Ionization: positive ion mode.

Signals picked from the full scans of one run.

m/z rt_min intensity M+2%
298.978 0.85 4.6e1 -
357.000 0.85 1.8e1 -
127.042 0.87 5.6e1 -
111.048 0.91 5.4e1 -
432.144 0.92 6.5e1 -
1210.267 0.92 5.0e1 -
109.034 0.92 4.3e1 -
129.060 0.92 4.0e1 -
217.122 0.93 7.7e1 -
652.176 0.93 7.5e1 -
868.189 0.93 7.4e1 -
487.130 0.93 6.7e1 -
152.058 0.93 6.7e1 -
141.020 0.93 6.1e1 -
885.177 0.93 5.8e1 -
1049.217 0.93 5.2e1 -
187.105 0.93 5.1e1 -
603.108 0.93 4.4e1 -
143.081 0.93 2.1e1 -
835.188 0.94 7.6e1 -
514.094 0.94 6.2e1 -
883.178 0.94 5.7e1 -
1741.885 0.94 2.6e1 -
525.624 0.95 6.7e1 -
491.151 0.95 6.4e1 -
354.085 0.95 6.1e1 -
739.090 0.95 6.0e1 -
462.153 0.95 5.9e1 -
475.151 0.95 5.5e1 -
541.103 0.95 5.1e1 -
576.053 0.95 4.7e1 -
106.054 0.95 3.6e1 -
381.523 0.95 3.3e1 -
631.095 0.95 3.2e1 -
738.092 0.96 7.0e1 -
1139.142 0.96 3.3e1 -
129.021 0.96 2.2e1 -
837.063 0.96 6.4e1 -
776.054 0.96 3.2e1 -
799.059 0.96 2.8e1 -
